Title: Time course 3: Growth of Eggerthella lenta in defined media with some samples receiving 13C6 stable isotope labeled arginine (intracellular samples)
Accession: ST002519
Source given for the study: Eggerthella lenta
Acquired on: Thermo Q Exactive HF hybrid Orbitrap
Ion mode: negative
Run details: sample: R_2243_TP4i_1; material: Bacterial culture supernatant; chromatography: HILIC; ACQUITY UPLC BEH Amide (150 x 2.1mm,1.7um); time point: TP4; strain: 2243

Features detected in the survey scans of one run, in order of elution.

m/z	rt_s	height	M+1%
804.7912	558	3.0e4	-
292.8315	559	8.1e4	-
198.8992	559	4.8e4	-
276.8524	559	2.2e4	-
295.8721	559	2.0e4	-
542.7970	560	7.2e4	-
96.9658	561	1.5e5	-
198.8934	561	1.1e5	-
444.8199	561	1.0e5	-
194.9567	561	7.6e4	-
608.8369	561	7.5e4	-
387.8465	561	4.2e4	-
346.8429	561	3.5e4	-
98.9560	561	2.0e4	-
207.0147	561	1.7e4	-
428.8567	561	1.5e4	-
496.8635	561	1.5e4	-
128.0085	561	1.5e4	-
91.0202	562	5.4e4	-
90.9884	562	4.9e4	-
331.1739	562	4.9e4	-
630.8189	562	3.3e4	-
532.8418	562	3.1e4	-
243.8637	562	2.6e4	-
439.8180	562	2.1e4	-
564.7791	562	2.0e4	-
510.8597	562	1.7e5	-
289.8693	562	3.8e4	-
390.8707	562	2.9e4	-
134.8946	562	2.7e4	-
154.9751	562	1.3e4	-
111.0200	563	1.5e5	-
296.8202	563	7.6e4	-
335.8748	563	4.2e4	-
259.8586	563	4.0e4	-
357.8358	563	3.1e4	-
348.8434	563	1.2e4	-
237.8977	564	1.4e5	-
216.8538	564	3.8e4	-
446.8207	564	3.0e4	-
238.8979	564	2.0e4	-
161.9137	564	1.8e4	-
254.9134	564	1.6e4	-
565.0127	565	1.6e5	-
586.9948	565	4.6e4	-
837.1000	565	4.2e4	-
118.9262	565	1.4e4	-
154.0656	565	1.3e4	-
252.0392	566	1.1e5	-
393.2219	567	1.7e5	-
219.1100	567	1.3e5	-
567.3339	567	1.0e5	-
217.0579	567	7.5e4	-
521.3285	567	5.8e4	-
815.2607	567	5.1e4	-
202.9290	567	1.7e4	-
117.0422	567	1.6e4	-
187.9468	567	1.4e4	-
369.0584	567	2.0e5	7
156.0779	567	1.9e5	11
135.0299	567	1.6e5	-
130.0509	567	1.5e5	-
117.9287	567	1.2e5	-
641.1477	567	1.1e5	18
165.0404	567	6.8e4	-
241.0920	567	6.8e4	-
717.2835	567	6.1e4	-
90.9878	567	5.6e4	-
293.0634	567	3.9e4	-
114.0560	567	3.0e4	-
565.1525	567	2.4e4	-
147.0299	567	2.2e4	-
91.0001	567	2.2e4	-
155.0593	567	1.5e4	-
137.0243	567	1.5e4	-
103.0037	567	1.4e4	-
157.9312	567	1.4e4	-
143.0543	567	1.4e4	-
71.0139	567	1.3e4	-
282.0227	568	3.1e4	-
728.2030	568	2.1e4	-
663.1299	568	2.0e4	-
173.7475	568	1.7e4	-
739.1253	569	4.9e4	-
690.1358	569	1.4e4	-
116.0717	570	1.2e5	-
565.0126	570	1.0e5	-
197.8951	570	9.8e4	16
178.8843	570	8.3e4	-
237.8977	570	7.5e4	-
96.9605	570	7.1e4	-
390.9007	570	6.4e4	-
210.9626	570	4.8e4	-
391.0406	570	4.8e4	-
489.0176	570	4.2e4	-
586.9945	570	4.1e4	-
259.0225	570	3.8e4	-
356.9997	570	3.2e4	-
216.8538	570	2.9e4	-
198.8937	570	2.8e4	-
684.9718	570	2.2e4	-
294.9278	570	2.1e4	-
134.8653	570	1.9e4	-
89.0245	571	1.9e5	-
188.9417	571	4.7e4	-
303.1312	571	4.6e4	-
161.9137	571	2.4e4	-
401.1080	571	1.9e4	-
229.9373	572	1.2e5	-
233.9300	572	6.1e4	-
248.9219	572	4.3e4	-
186.9341	572	2.4e4	-
185.9475	572	2.4e4	-
142.9442	572	1.4e4	-
444.8201	572	4.4e4	-
243.0753	572	1.7e4	-
510.8599	573	5.1e4	-
272.0656	573	4.0e4	-
217.0578	573	2.9e4	-
332.0319	573	2.6e4	-
327.0330	573	2.5e4	-
194.9364	573	1.4e4	-
96.9521	574	1.6e5	-
105.0194	574	3.0e4	-
254.9136	574	2.3e4	-
114.0197	574	1.6e4	-
128.0087	574	1.5e4	-
128.0619	574	1.4e4	-
140.9861	574	1.4e4	-
130.0509	575	1.8e5	-
96.9878	575	1.4e5	-
116.0717	575	1.2e5	-
98.0248	575	1.1e5	-
134.0472	575	7.6e4	-
132.0797	575	7.5e4	-
277.0129	575	7.3e4	-
198.9179	575	6.1e4	-
96.9664	575	5.9e4	-
231.0079	575	5.3e4	-
132.0302	575	5.2e4	-
227.0707	575	5.0e4	-
365.0979	575	4.9e4	-
404.1007	575	3.6e4	-
133.0667	575	3.4e4	-
73.0295	575	3.1e4	-
174.9469	575	2.9e4	-
363.0977	575	2.6e4	-
187.0181	575	2.3e4	-
137.0357	575	2.1e4	-
293.1761	575	1.8e4	-
232.9025	575	1.6e4	-
173.0567	575	1.4e4	-
144.0302	575	1.4e4	-
74.0248	575	1.3e4	-
229.0596	575	1.8e5	5
96.9872	575	1.4e5	-
328.9845	575	6.2e4	-
132.0666	575	5.0e4	-
148.0438	575	4.2e4	13
214.0053	575	3.7e4	-
272.0108	575	3.3e4	-
194.8955	575	2.6e4	-
233.1547	575	1.7e4	-
216.0602	575	1.5e4	-
134.9434	575	1.2e4	-
412.8827	576	1.9e5	-
346.8430	576	4.4e4	-
380.9559	576	4.0e4	-
132.9463	576	3.5e4	-
316.0218	576	2.3e4	-
367.0934	576	1.8e4	-
175.0725	576	1.2e4	-
179.0561	577	1.9e4	-
126.0309	577	1.7e4	-
304.9680	577	1.5e4	-
158.9254	577	1.5e4	-
85.0044	577	1.4e4	-
165.0405	578	7.2e4	-
417.0695	578	3.9e4	-
542.7971	578	1.6e4	-
130.0509	578	1.4e5	-
118.9269	578	5.8e4	-
384.9517	578	2.7e4	-
237.0842	578	1.8e4	-
419.0651	578	1.6e4	-
281.0089	578	1.3e4	-
117.9287	579	1.5e5	8
289.0333	579	9.7e4	8
382.9565	579	7.6e4	-
114.9341	579	6.6e4	-
547.0744	579	6.3e4	-
280.0433	579	5.7e4	-
480.9336	579	5.3e4	-
148.9188	579	4.0e4	-
279.0133	579	3.3e4	-
61.9976	579	3.2e4	-
133.0143	579	3.0e4	-
502.9155	579	2.1e4	-
171.9106	579	2.0e4	-
600.8928	579	1.9e4	-
482.9289	579	1.8e4	-
387.0103	580	4.9e4	-
330.9849	580	3.0e4	-
88.9881	580	2.1e4	-
578.9108	580	2.1e4	-
332.9804	580	1.8e4	-
148.9390	580	1.5e4	-
284.9794	580	1.4e4	-
115.8988	580	1.3e4	-
192.9289	581	1.4e5	-
146.9235	581	1.1e5	-
90.9337	581	5.7e4	-
92.9290	581	2.9e4	-
262.9728	581	1.4e4	-
96.9712	582	9.3e4	-
194.9244	582	5.0e4	-
198.8942	582	4.4e4	-
165.0193	582	1.4e4	-
90.9881	583	5.9e4	-
446.8206	583	3.1e4	-
296.8717	583	2.9e4	-
154.9050	583	1.9e4	-
96.9603	584	1.5e5	-
357.0436	584	5.1e4	-
362.8757	584	4.6e4	28
231.9982	584	3.0e4	-
318.8538	585	1.3e4	-
96.9515	586	7.3e4	-
678.0966	586	7.1e4	-
132.8679	586	4.0e4	-
142.9441	586	1.5e4	-
266.8824	586	1.4e4	-
95.0252	586	1.3e4	-
112.9631	586	1.2e4	-
118.0510	587	1.7e5	-
229.9373	587	1.5e5	-
248.9220	587	9.2e4	-
259.0227	587	4.6e4	-
259.8587	587	2.6e4	-
356.9998	587	1.9e4	-
253.0325	587	1.8e4	-
116.9306	587	1.8e4	-
200.8903	587	1.5e4	-
194.8951	587	1.3e4	-
130.0510	587	1.5e5	-
197.8951	587	1.3e5	10
116.9209	587	1.1e5	-
178.8843	587	9.2e4	-
237.8977	587	7.2e4	-
96.9869	587	7.0e4	-
194.9005	587	5.7e4	-
348.8435	587	2.4e4	-
217.8541	587	2.2e4	-
368.8251	587	2.0e4	-
436.8129	587	1.2e4	-
336.8876	588	6.7e4	-
294.8716	588	5.3e4	-
316.8536	588	4.4e4	-
185.9475	588	3.1e4	-
630.8191	588	2.6e4	-
564.7793	588	2.4e4	-
554.8238	588	1.6e4	-
194.9948	588	1.5e4	-
335.8750	588	1.3e4	-
468.8027	588	1.2e4	-
112.9373	589	1.4e5	-
210.9626	589	6.0e4	-
434.8647	589	5.9e4	-
181.9473	589	4.8e4	-
532.8421	589	4.7e4	-
61.9971	589	3.4e4	-
186.9340	589	3.3e4	-
466.8020	589	2.4e4	-
414.8311	589	2.0e4	-
456.8470	589	1.9e4	-
652.8006	589	1.3e4	-
566.7795	589	1.3e4	-
289.8693	589	1.3e4	-
146.9660	590	6.2e4	-
296.8202	590	4.6e4	20
284.9161	590	4.6e4	-
153.8687	590	2.4e4	-
264.8822	590	2.1e4	-
116.9510	590	1.9e4	-
162.9139	590	1.4e4	-
404.8751	590	1.3e4	-
196.8432	590	1.3e4	-
179.8922	590	4.0e4	-
155.8657	590	1.5e4	-
134.8651	591	2.8e4	-
98.9559	591	1.6e4	-
154.9283	591	1.3e4	-
387.0544	593	1.4e4	-
417.0874	593	1.7e4	-
142.9440	593	1.4e4	-
120.0124	594	1.7e5	-
338.9420	594	1.2e5	-
260.9986	594	1.2e5	-
358.9759	594	1.2e5	-
589.0963	594	1.2e5	-
456.9534	594	7.3e4	-
434.9708	594	6.2e4	-
151.9845	594	4.3e4	-
203.9428	594	4.2e4	-
380.9576	594	2.2e4	-
732.1192	594	1.9e4	-
340.9407	594	1.7e4	-
478.9352	594	1.6e4	-
595.0361	596	6.6e4	-
358.9654	596	4.1e4	-
98.9392	596	3.4e4	-
338.9795	596	2.7e4	-
594.0395	596	1.6e4	-
156.0304	596	1.5e4	-
230.9407	596	1.2e4	-
195.9270	596	1.6e5	-
130.0509	596	1.3e5	-
294.8624	596	8.2e4	-
197.8855	596	6.2e4	-
79.9573	596	4.0e4	-
218.9052	596	3.2e4	-
198.9277	596	2.1e4	-
194.0824	596	1.6e4	-
132.9234	596	1.4e4	-
249.9424	596	1.3e4	-
260.8395	597	1.3e5	13
179.8826	597	1.3e5	-
97.9595	597	1.2e5	-
261.8357	597	1.1e5	-
176.9170	597	1.0e5	-
101.9338	597	8.1e4	-
276.8424	597	7.7e4	-
314.8774	597	7.0e4	-
257.8452	597	6.7e4	-
336.8590	597	4.7e4	-
251.9039	597	3.7e4	-
251.8676	597	3.0e4	-
164.9475	597	2.8e4	-
346.8139	597	2.8e4	-
174.9374	597	2.5e4	-
180.8828	597	1.4e4	-
237.8883	598	1.6e5	-
231.8672	598	3.6e4	-
98.9392	598	3.4e4	-
336.8684	598	2.1e4	-
102.9320	598	1.8e4	-
198.8810	598	1.7e4	-
212.0183	598	1.7e4	-
145.9417	598	1.5e4	-
188.9461	598	1.3e4	-
89.0245	599	2.0e5	-
217.8540	599	2.7e4	-
316.8441	599	1.9e4	-
238.8884	599	1.8e4	-
115.8973	599	1.8e4	-
157.9313	599	1.8e4	-
346.8240	599	1.5e4	-
143.9520	599	1.3e4	-
295.8625	599	1.3e4	-
314.8960	599	8.5e4	-
188.9417	599	5.7e4	19
259.8488	599	4.1e4	-
231.9996	599	2.6e4	-
276.8517	599	2.3e4	-
292.9142	599	2.2e4	-
130.0510	600	1.5e5	-
216.8539	600	1.1e5	-
216.9188	600	1.1e5	-
233.9301	600	8.0e4	-
145.9237	600	7.5e4	12
91.0192	600	5.1e4	-
181.9378	600	4.5e4	-
160.9356	600	3.5e4	-
215.8689	600	2.8e4	-
98.9740	600	2.7e4	-
155.8657	600	2.6e4	-
231.8636	600	2.3e4	-
412.8715	600	1.9e4	-
189.9403	600	1.9e4	-
434.8540	600	1.8e4	-
203.9368	600	1.2e4	-
238.9128	600	1.2e4	-
161.9137	601	1.2e5	-
134.8947	601	1.1e5	-
113.9263	601	5.9e4	-
296.8202	601	5.3e4	26
136.8917	601	3.9e4	-
142.9290	601	3.7e4	-
153.8686	601	3.6e4	-
179.8922	601	3.5e4	-
336.8783	601	2.2e4	-
231.8693	601	2.0e4	-
135.8948	601	1.8e4	-
212.1340	601	1.3e4	-
89.0245	602	2.0e5	-
565.0485	602	5.4e4	-
117.9191	602	3.5e4	-
73.0295	602	2.2e4	-
214.8595	602	1.3e4	-
98.9560	602	9.2e4	-
